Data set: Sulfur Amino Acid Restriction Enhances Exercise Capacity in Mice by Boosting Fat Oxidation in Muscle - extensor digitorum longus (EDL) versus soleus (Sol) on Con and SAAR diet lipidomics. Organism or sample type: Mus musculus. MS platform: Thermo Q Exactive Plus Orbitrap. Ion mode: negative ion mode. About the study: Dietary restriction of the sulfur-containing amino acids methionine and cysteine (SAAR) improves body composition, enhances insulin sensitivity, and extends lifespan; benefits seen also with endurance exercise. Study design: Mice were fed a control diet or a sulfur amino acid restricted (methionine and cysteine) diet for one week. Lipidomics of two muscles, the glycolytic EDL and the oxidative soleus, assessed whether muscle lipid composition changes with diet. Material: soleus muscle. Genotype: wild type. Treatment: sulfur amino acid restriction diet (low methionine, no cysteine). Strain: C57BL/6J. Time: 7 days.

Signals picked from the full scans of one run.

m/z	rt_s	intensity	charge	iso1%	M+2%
393.264	478	9.8e4	-	-	-
634.444	478	8.6e4	-	-	-
531.274	478	8.5e4	-	-	-
683.323	478	8.5e4	-	-	-
431.243	478	6.9e4	-	-	-
313.275	479	4.4e5	1	23	-
581.298	479	1.0e5	-	-	-
607.424	479	9.5e4	-	-	-
343.285	479	7.5e4	-	-	-
584.272	479	6.8e4	-	-	-
455.338	480	6.2e5	1	26	-
602.347	480	3.7e5	1	22	-
293.212	480	3.5e5	1	24	-
476.338	480	3.2e5	1	36	-
417.211	480	2.3e5	1	24	23
451.343	480	2.1e5	-	-	-
703.407	480	1.9e5	1	44	-
398.327	480	1.4e5	-	-	-
414.359	480	1.3e5	-	-	-
540.350	480	1.2e5	-	-	-
452.294	480	1.0e5	-	-	-
479.315	480	9.6e4	-	-	-
457.354	480	8.5e4	-	-	-
343.170	482	5.0e5	1	27	-
495.369	482	1.0e5	-	-	-
431.293	482	9.2e4	-	-	-
341.213	483	4.8e5	1	28	-
281.132	483	3.6e5	1	22	33
478.054	483	2.7e5	1	22	80
615.297	483	1.2e5	1	52	-
255.139	483	9.7e4	-	-	-
357.149	483	8.9e4	-	-	-
482.048	483	7.9e4	-	-	-
359.223	483	7.8e4	-	-	-
465.358	483	7.1e4	-	-	-
399.216	485	2.4e5	1	26	-
519.296	485	1.0e5	-	-	-
524.278	486	3.8e5	1	31	-
381.301	486	3.6e5	1	25	-
603.369	486	2.9e5	-	-	-
327.161	486	2.3e5	1	21	-
497.319	486	2.1e5	1	30	-
525.380	486	1.7e5	1	40	-
689.428	486	1.6e5	1	37	-
359.187	486	1.3e5	-	-	-
500.278	486	9.9e4	-	-	-
281.191	486	8.1e4	-	-	-
488.323	486	8.0e4	-	-	-
744.384	487	7.2e4	-	-	-
352.229	490	7.6e4	-	-	-
321.211	492	5.4e5	1	20	-
397.333	492	4.8e5	1	22	-
433.067	492	3.0e5	1	40	19
373.046	492	2.1e5	-	-	-
353.216	492	1.6e5	-	-	-
295.239	492	1.5e5	-	-	-
377.270	492	1.3e5	-	-	-
739.384	492	1.2e5	1	50	50
440.374	492	1.0e5	-	-	-
766.403	492	9.9e4	1	37	-
409.200	492	7.1e4	-	-	-
508.261	493	5.0e5	1	31	-
236.988	493	4.0e5	1	15	61
424.343	493	1.4e5	-	-	-
566.368	493	1.3e5	-	-	-
358.239	493	8.9e4	-	-	-
489.278	495	4.6e5	1	31	-
721.373	495	2.0e5	1	34	-
748.392	495	1.3e5	-	-	-
552.273	495	1.1e5	-	-	-
509.385	495	9.4e4	-	-	-
309.244	496	5.5e5	1	23	-
492.033	496	2.7e5	1	22	86
397.259	496	1.6e5	-	-	-
355.228	496	1.6e5	-	-	-
439.343	496	1.4e5	1	36	-
604.364	496	1.1e5	-	-	-
393.301	496	1.1e5	-	-	-
476.096	496	9.0e4	-	-	-
488.302	496	7.2e4	-	-	-
412.315	496	6.6e4	-	-	-
496.027	496	6.6e4	-	-	-
339.158	497	5.5e5	1	21	-
395.317	497	3.6e5	1	28	-
355.286	497	2.2e5	1	23	-
688.415	497	1.4e5	-	-	-
413.195	497	1.3e5	-	-	-
591.295	497	1.2e5	-	-	-
803.438	497	1.0e5	1	55	-
343.192	497	1.0e5	-	-	-
750.407	497	7.6e4	-	-	-
327.254	499	2.9e5	1	22	-
355.204	499	2.2e5	-	-	-
553.411	499	8.5e4	-	-	-
211.170	500	3.7e5	1	14	-
457.365	500	3.3e5	1	33	-
407.317	500	2.5e5	1	25	-
723.391	500	7.4e4	-	-	-
523.401	500	7.2e4	-	-	-
636.350	502	5.0e5	1	30	-
